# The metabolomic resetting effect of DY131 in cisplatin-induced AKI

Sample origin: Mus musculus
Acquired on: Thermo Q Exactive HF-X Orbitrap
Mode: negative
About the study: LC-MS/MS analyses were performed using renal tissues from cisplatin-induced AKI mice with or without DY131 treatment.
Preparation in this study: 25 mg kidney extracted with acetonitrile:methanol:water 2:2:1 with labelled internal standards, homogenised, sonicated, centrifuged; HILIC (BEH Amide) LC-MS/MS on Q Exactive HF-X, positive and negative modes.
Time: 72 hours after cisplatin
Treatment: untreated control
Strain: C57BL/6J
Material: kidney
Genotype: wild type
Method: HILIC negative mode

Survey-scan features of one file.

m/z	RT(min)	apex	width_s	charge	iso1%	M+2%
297.152	3.25	1.1e5	17	-	-	-
131.034	3.27	2.4e5	21	-	-	-
157.122	3.27	1.2e5	6	-	-	-
145.013	3.27	5.5e4	11	-	-	-
82.953	3.27	5.5e4	15	-	-	-
293.175	3.27	4.9e4	6	-	-	-
365.121	3.29	1.8e5	8	-	-	-
128.034	3.29	1.6e5	33	-	-	-
764.556	3.29	1.2e5	5	-	-	-
88.003	3.29	1.1e5	11	-	-	-
96.959	3.29	9.3e4	5	-	-	-
251.078	3.29	9.0e4	5	-	-	-
124.006	3.29	7.0e4	9	-	-	-
687.543	3.30	2.0e5	9	1	47	-
240.033	3.30	1.9e5	7	-	-	-
606.377	3.30	1.2e5	4	-	-	-
685.528	3.30	1.1e5	5	-	-	-
605.371	3.30	9.9e4	5	-	-	-
84.008	3.30	9.8e4	20	-	-	-
295.024	3.30	9.7e4	7	-	-	-
342.094	3.30	8.1e4	8	-	-	-
203.022	3.30	7.2e4	5	-	-	-
723.478	3.30	5.0e4	7	-	-	-
283.083	3.30	3.8e4	7	-	-	-
197.056	3.32	2.2e5	7	-	-	-
159.029	3.32	1.9e5	9	-	-	-
110.035	3.32	1.8e5	5	-	-	-
798.576	3.32	1.6e5	7	1	69	-
254.139	3.32	1.4e5	8	-	-	-
266.994	3.32	1.3e5	5	-	-	-
155.982	3.32	1.1e5	11	-	-	-
166.993	3.32	8.3e4	17	-	-	-
126.030	3.32	6.8e4	30	-	-	-
196.001	3.32	5.4e4	5	-	-	-
291.083	3.32	4.7e4	8	-	-	-
97.757	3.33	1.3e5	10	-	-	-
191.012	3.33	9.2e4	9	-	-	-
169.061	3.33	8.9e4	8	-	-	-
105.018	3.33	6.1e4	19	-	-	-
165.983	3.35	2.0e5	5	-	-	-
233.079	3.35	1.7e5	17	-	-	-
174.991	3.35	1.5e5	9	-	-	-
151.060	3.35	1.3e5	37	-	-	-
161.045	3.35	1.1e5	11	-	-	-
194.012	3.35	7.1e4	10	-	-	-
356.219	3.36	1.6e5	5	-	-	-
102.018	3.36	1.6e5	17	-	-	-
218.006	3.36	1.1e5	17	-	-	-
179.037	3.36	1.1e5	17	-	-	-
86.023	3.36	8.6e4	33	-	-	-
164.996	3.36	8.4e4	11	-	-	-
144.029	3.36	7.6e4	8	-	-	-
847.642	3.36	6.9e4	4	-	-	-
279.232	3.38	1.1e5	6	-	-	-
462.175	3.38	8.5e4	4	-	-	-
256.236	3.38	5.7e4	10	-	-	-
843.659	3.39	1.4e5	5	-	-	-
254.114	3.39	1.1e5	12	-	-	-
131.993	3.39	9.0e4	18	-	-	-
242.139	3.39	6.6e4	13	-	-	-
196.047	3.41	1.7e5	5	-	-	-
159.065	3.42	1.7e5	6	-	-	-
246.044	3.42	1.3e5	4	-	-	-
273.028	3.42	1.1e5	5	-	-	-
906.635	3.44	1.9e5	4	1	67	-
857.588	3.44	1.2e5	5	1	68	-
229.064	3.44	6.9e4	5	-	-	-
126.018	3.44	4.6e4	8	-	-	-
186.112	3.45	2.3e5	5	-	-	-
168.102	3.45	4.4e4	5	-	-	-
109.051	3.47	2.5e5	36	-	-	-
74.023	3.47	1.9e5	5	-	-	-
291.098	3.47	1.5e5	4	-	-	-
892.615	3.47	1.4e5	4	-	-	-
154.036	3.47	3.8e4	7	-	-	-
735.521	3.48	1.8e5	5	-	-	-
798.576	3.48	1.3e5	5	1	43	-
373.150	3.50	1.4e5	3	-	-	-
137.034	3.50	1.2e5	15	-	-	-
97.757	3.50	7.5e4	9	-	-	-
803.591	3.50	6.1e4	4	-	-	-
256.013	3.51	7.6e4	9	-	-	-
110.024	3.51	6.8e4	7	-	-	-
102.026	3.53	1.8e5	30	-	-	-
552.309	3.53	1.6e5	4	-	-	-
172.957	3.53	6.3e4	4	-	-	-
528.309	3.54	1.5e5	4	-	-	-
228.123	3.54	1.5e5	5	-	-	-
283.987	3.54	1.3e5	5	-	-	-
197.092	3.54	1.2e5	12	-	-	-
209.103	3.54	7.1e4	9	-	-	-
203.022	3.54	5.9e4	24	-	-	-
94.029	3.54	4.7e4	5	-	-	-
199.037	3.56	1.3e5	5	-	-	-
262.093	3.56	1.2e5	6	-	-	-
148.039	3.56	1.1e5	27	-	-	-
96.959	3.56	6.7e4	12	-	-	-
146.023	3.56	6.4e4	27	-	-	-
867.540	3.57	2.4e5	3	-	-	-
328.184	3.57	3.8e4	12	-	-	-
192.033	3.59	2.2e5	4	-	-	-
130.086	3.59	1.8e5	13	-	-	-
162.022	3.59	1.0e5	5	-	-	-
464.313	3.60	1.8e5	5	-	-	-
116.034	3.60	1.2e5	27	-	-	-
309.170	3.60	1.0e5	12	-	-	-
187.097	3.60	4.3e4	23	-	-	-
462.298	3.62	2.3e5	5	-	-	-
157.122	3.62	1.4e5	7	-	-	-
85.003	3.62	1.4e5	7	-	-	-
206.154	3.62	7.4e4	22	-	-	-
145.049	3.62	4.2e4	7	-	-	-
244.082	3.62	4.0e4	8	-	-	-
152.034	3.63	1.5e5	25	-	-	-
303.233	3.63	7.6e4	8	-	-	-
196.001	3.63	4.6e4	15	-	-	-
781.503	3.65	2.2e5	4	-	-	-
838.557	3.65	9.9e4	8	-	-	-
241.072	3.65	4.6e4	15	-	-	-
250.144	3.65	4.0e4	13	-	-	-
214.107	3.66	2.3e5	23	-	-	-
283.264	3.66	1.5e5	41	-	-	-
293.176	3.66	5.1e4	16	-	-	-
245.012	3.68	1.2e5	5	-	-	-
621.388	3.68	1.1e5	4	-	-	-
568.362	3.69	1.9e5	4	-	-	-
137.034	3.69	4.8e4	15	-	-	-
125.034	3.69	4.3e4	16	-	-	-
242.139	3.71	1.3e5	5	-	-	-
284.267	3.71	3.7e4	10	-	-	-
160.039	3.71	2.2e4	7	-	-	-
557.319	3.72	2.2e5	4	-	-	-
530.300	3.72	1.8e5	4	-	-	-
409.235	3.72	8.1e4	4	-	-	-
325.088	3.72	3.7e4	12	-	-	-
185.081	3.72	3.0e4	13	-	-	-
760.511	3.74	1.3e5	5	1	63	-
758.498	3.74	1.3e5	6	1	40	-
566.383	3.74	1.2e5	4	-	-	-
596.357	3.74	9.3e4	5	-	-	-
168.029	3.74	6.0e4	5	-	-	-
73.028	3.74	5.7e4	43	-	-	-
200.092	3.74	3.6e4	15	-	-	-
211.108	3.74	2.8e4	10	-	-	-
182.012	3.75	7.7e4	4	-	-	-
126.055	3.75	6.9e4	5	-	-	-
180.027	3.75	6.4e4	15	-	-	-
317.109	3.75	4.1e4	5	-	-	-
254.114	3.77	8.7e4	10	-	-	-
165.055	3.77	3.1e4	7	-	-	-
91.029	3.77	2.6e4	7	-	-	-
84.044	3.78	1.4e5	5	-	-	-
183.076	3.78	5.8e4	11	-	-	-
225.018	3.78	5.3e4	5	-	-	-
71.013	3.78	2.4e4	8	-	-	-
476.278	3.80	2.3e5	4	-	-	-
156.990	3.80	1.3e5	14	-	-	-
189.112	3.80	1.3e5	3	-	-	-
275.023	3.80	7.1e4	6	-	-	-
132.867	3.80	4.1e4	8	-	-	-
173.081	3.80	2.2e4	6	-	-	-
207.050	3.80	1.7e4	5	-	-	-
148.006	3.81	2.5e5	4	-	-	-
110.035	3.81	1.0e5	23	-	-	-
191.978	3.81	4.2e4	8	-	-	-
259.013	3.81	2.3e4	7	-	-	-
191.055	3.81	2.2e4	6	-	-	-
140.045	3.81	2.1e4	6	-	-	-
149.968	3.83	5.5e4	16	-	-	-
236.991	3.83	1.8e4	6	-	-	-
146.965	3.84	1.3e5	6	-	-	-
94.029	3.84	4.8e4	16	-	-	-
226.996	3.84	4.1e4	6	-	-	-
90.026	3.84	2.7e4	8	-	-	-
297.152	3.84	2.4e4	8	-	-	-
197.042	3.86	1.9e5	7	-	-	-
170.023	3.86	4.6e4	7	-	-	-
80.964	3.86	3.4e4	5	-	-	-
172.957	3.86	3.4e4	8	-	-	-
180.999	3.87	1.4e5	4	-	-	-
438.298	3.87	1.2e5	4	-	-	-
313.119	3.87	6.1e4	3	-	-	-
252.087	3.87	3.4e4	4	-	-	-
417.119	3.89	1.4e5	6	-	-	-
160.006	3.89	9.7e4	3	-	-	-
171.102	3.89	9.6e4	27	-	-	-
166.050	3.90	9.2e4	102	-	-	-
148.039	3.90	7.7e4	14	-	-	-
474.981	3.92	2.4e5	4	-	-	-
389.938	3.92	1.6e5	4	-	-	-
108.019	3.92	1.6e5	5	-	-	-
85.028	3.92	1.4e5	6	-	-	-
88.039	3.92	1.1e5	36	-	-	-
186.112	3.93	2.5e5	5	-	-	-
138.018	3.93	1.9e5	15	-	-	-
114.001	3.93	9.7e4	17	-	-	-
126.030	3.93	9.1e4	6	-	-	-
349.076	3.95	1.3e5	4	-	-	-
96.959	3.95	8.2e4	13	-	-	-
131.993	3.97	2.0e5	5	-	-	-
105.978	3.97	1.4e5	44	-	-	-
92.024	3.97	1.4e5	4	-	-	-
169.061	3.97	1.2e5	7	-	-	-
116.070	3.97	9.4e4	11	-	-	-
122.023	3.97	8.6e4	48	-	-	-
124.039	3.97	7.1e4	39	-	-	-
157.122	3.98	1.4e5	70	-	-	-
145.049	4.01	1.6e5	5	-	-	-
352.050	4.01	6.0e4	7	-	-	-
85.003	4.04	1.2e5	72	-	-	-
247.013	4.07	1.5e5	9	-	-	-
116.034	4.07	6.6e4	7	-	-	-
327.180	4.10	6.8e4	7	-	-	-
169.061	4.10	3.7e4	8	-	-	-
210.016	4.10	3.0e4	9	-	-	-
165.055	4.10	2.7e4	13	-	-	-
232.975	4.12	4.1e4	4	-	-	-
227.201	4.12	2.9e4	16	-	-	-
71.013	4.12	1.6e4	8	-	-	-
99.007	4.13	1.0e5	76	-	-	-
143.070	4.13	4.9e4	6	-	-	-
183.076	4.13	3.0e4	13	-	-	-
188.092	4.15	1.9e5	3	-	-	-
116.070	4.15	6.2e4	5	-	-	-
129.018	4.16	7.9e4	13	-	-	-
109.051	4.16	7.0e4	67	-	-	-
225.168	4.16	1.9e4	13	-	-	-
197.092	4.18	1.5e5	6	-	-	-
249.078	4.18	4.5e4	4	-	-	-
133.015	4.20	9.6e4	10	-	-	-
113.034	4.20	6.5e4	6	-	-	-
461.248	4.20	5.7e4	4	1	48	-
923.504	4.20	4.5e4	4	-	-	-
301.157	4.20	2.3e4	10	-	-	-
296.073	4.21	1.3e5	6	-	-	-
308.077	4.21	1.1e5	5	-	-	-
143.107	4.21	6.7e4	9	-	-	-
269.054	4.21	3.7e4	5	-	-	-
451.089	4.21	1.9e4	4	-	-	-
302.055	4.23	7.0e4	4	-	-	-
204.052	4.23	5.9e4	29	-	-	-
254.015	4.24	4.9e4	12	-	-	-
226.996	4.24	3.4e4	21	-	-	-
233.077	4.24	2.7e4	4	-	-	-
325.184	4.24	2.7e4	25	-	-	-
345.079	4.24	2.4e4	13	-	-	-
290.001	4.26	4.5e4	10	-	-	-
132.867	4.26	3.6e4	7	-	-	-
293.176	4.26	2.5e4	17	-	-	-
229.144	4.26	2.2e4	8	-	-	-
318.061	4.26	1.7e4	9	-	-	-
214.015	4.27	3.9e4	8	-	-	-
387.202	4.27	3.3e4	7	-	-	-
287.014	4.27	1.8e4	9	-	-	-
130.086	4.29	7.8e4	15	-	-	-
159.029	4.29	3.7e4	28	-	-	-
199.071	4.29	3.7e4	17	-	-	-
363.000	4.29	1.7e4	6	-	-	-
110.035	4.30	9.6e4	34	-	-	-
194.045	4.30	6.2e4	4	-	-	-
203.022	4.30	4.6e4	20	-	-	-
193.008	4.30	1.7e4	12	-	-	-
220.064	4.32	9.5e4	4	-	-	-
95.024	4.32	6.6e4	18	-	-	-
191.978	4.32	3.1e4	42	-	-	-
322.052	4.32	2.1e4	12	-	-	-
224.051	4.32	1.8e4	17	-	-	-
568.268	4.34	7.9e4	5	-	-	-
143.070	4.34	4.8e4	7	-	-	-
234.975	4.34	1.7e4	8	-	-	-
330.167	4.34	1.5e4	7	-	-	-
261.007	4.35	2.5e5	4	-	-	-
242.078	4.35	1.0e5	5	-	-	-
140.045	4.35	2.2e4	8	-	-	-
174.076	4.37	1.0e5	4	-	-	-
218.006	4.37	6.0e4	19	-	-	-
86.024	4.37	4.7e4	13	-	-	-
264.073	4.37	1.5e4	12	-	-	-
286.002	4.38	2.5e5	3	-	-	-
643.288	4.38	2.0e5	4	1	34	-
319.139	4.40	1.5e5	6	1	17	-
177.033	4.40	1.5e5	6	-	-	-
200.092	4.40	8.9e4	23	-	-	-
186.076	4.40	8.1e4	7	-	-	-
153.029	4.40	7.7e4	6	-	-	-
167.012	4.40	6.1e4	6	-	-	-
177.979	4.40	5.5e4	25	-	-	-
306.057	4.40	4.8e4	4	-	-	-
172.097	4.40	3.0e4	12	-	-	-
621.304	4.41	1.5e5	4	1	32	-
96.959	4.41	1.3e5	32	-	-	-
143.107	4.41	4.4e4	7	-	-	-
146.023	4.41	3.8e4	36	-	-	-
311.169	4.41	3.5e4	19	-	-	-
156.048	4.41	2.7e4	7	-	-	-
74.024	4.41	2.5e4	41	-	-	-
80.964	4.41	1.8e4	13	-	-	-
236.104	4.41	1.6e4	13	-	-	-
108.044	4.41	1.3e4	9	-	-	-
254.114	4.43	9.8e4	11	-	-	-
94.979	4.43	7.8e4	11	-	-	-
212.067	4.43	3.0e4	22	-	-	-
82.953	4.43	2.6e4	26	-	-	-
173.081	4.43	2.6e4	42	-	-	-
107.035	4.43	1.4e4	6	-	-	-
95.951	4.45	7.6e4	32	-	-	-
114.001	4.45	7.0e4	25	-	-	-
172.957	4.45	3.7e4	26	-	-	-
256.094	4.45	3.3e4	7	-	-	-
202.071	4.45	2.9e4	11	-	-	-
148.905	4.45	1.3e4	17	-	-	-
595.288	4.46	7.3e4	4	-	-	-
230.996	4.46	6.1e4	8	-	-	-
228.990	4.46	1.1e4	8	-	-	-
238.021	4.48	9.7e4	4	-	-	-
144.029	4.48	7.3e4	10	-	-	-
126.019	4.48	6.4e4	6	-	-	-
73.028	4.48	4.8e4	49	-	-	-
429.082	4.48	3.0e4	4	-	-	-
282.252	4.48	1.8e4	4	-	-	-
206.049	4.49	1.4e5	5	1	14	-
219.175	4.49	1.3e4	8	-	-	-
88.039	4.51	2.3e5	10	-	-	-
308.077	4.51	1.0e5	15	-	-	-
188.092	4.51	5.7e4	8	-	-	-
270.109	4.51	4.4e4	7	-	-	-
131.993	4.52	1.8e5	20	-	-	-
314.064	4.52	1.7e5	8	-	-	-
278.088	4.52	1.5e5	7	-	-	-
496.268	4.52	9.2e4	4	-	-	-
86.006	4.52	8.3e4	13	-	-	-
260.077	4.52	6.4e4	9	-	-	-
316.061	4.52	5.3e4	8	-	-	-
140.034	4.52	4.6e4	12	-	-	-
132.867	4.52	3.2e4	23	-	-	-
160.910	4.52	2.6e4	38	-	-	-
170.045	4.52	2.2e4	6	-	-	-
199.169	4.52	2.1e4	8	-	-	-
263.088	4.52	1.5e4	15	-	-	-
284.267	4.54	2.4e4	14	-	-	-
243.135	4.54	2.3e4	6	-	-	-
184.060	4.54	1.3e4	6	-	-	-
223.081	4.54	1.1e4	6	-	-	-
409.235	4.55	2.0e4	6	-	-	-
221.066	4.57	3.5e4	32	-	-	-
215.032	4.57	2.3e4	9	-	-	-
219.007	4.57	1.7e4	15	-	-	-
180.066	4.57	1.3e4	8	-	-	-
149.023	4.57	8.2e3	8	-	-	-
256.059	4.59	1.3e5	6	-	-	-
203.022	4.59	5.4e4	13	-	-	-
258.056	4.59	5.1e4	4	-	-	-
160.039	4.59	2.5e4	15	-	-	-
154.036	4.59	2.2e4	15	-	-	-
220.082	4.59	2.0e4	7	-	-	-
163.017	4.59	1.5e4	6	-	-	-
235.181	4.59	1.5e4	11	-	-	-
297.061	4.60	2.7e4	6	-	-	-
182.081	4.60	1.8e4	23	-	-	-
359.014	4.60	1.5e4	6	-	-	-
571.287	4.62	1.4e5	4	-	-	-
183.015	4.62	4.5e4	4	-	-	-
234.975	4.62	1.9e4	15	-	-	-
108.044	4.62	1.3e4	7	-	-	-
285.093	4.63	3.7e4	4	-	-	-
222.097	4.63	3.6e4	5	-	-	-
242.051	4.63	1.9e4	8	-	-	-
87.019	4.65	2.3e5	7	-	-	-
100.003	4.65	3.0e4	6	-	-	-
165.055	4.65	2.3e4	18	-	-	-
219.977	4.65	2.1e4	15	-	-	-
159.065	4.65	2.1e4	5	-	-	-
241.217	4.65	1.8e4	19	-	-	-
299.005	4.65	1.6e4	9	-	-	-
150.015	4.66	3.8e4	6	-	-	-
374.991	4.66	2.1e4	10	-	-	-
297.243	4.66	2.0e4	15	-	-	-
218.006	4.68	6.8e4	15	-	-	-
233.154	4.68	2.5e4	27	-	-	-
225.149	4.68	2.2e4	26	-	-	-
160.060	4.71	1.2e5	6	-	-	-
116.034	4.71	8.3e4	32	-	-	-
253.092	4.71	5.5e4	6	-	-	-
206.154	4.71	4.5e4	68	-	-	-
254.015	4.71	4.2e4	17	-	-	-
193.071	4.71	3.7e4	6	-	-	-
337.115	4.71	2.3e4	7	-	-	-
325.184	4.71	1.9e4	7	-	-	-
240.047	4.71	1.5e4	12	-	-	-
120.037	4.73	1.1e5	25	-	-	-
131.034	4.73	6.5e4	42	-	-	-
322.060	4.73	3.5e4	6	-	-	-
237.973	4.73	3.1e4	5	-	-	-
246.074	4.73	2.7e4	8	-	-	-
163.024	4.73	2.6e4	4	-	-	-
328.980	4.74	1.7e5	4	-	-	-
116.933	4.74	1.6e5	73	-	-	-
257.114	4.74	7.8e4	9	-	-	-
94.979	4.74	7.2e4	14	-	-	-
185.056	4.74	6.0e4	7	-	-	-
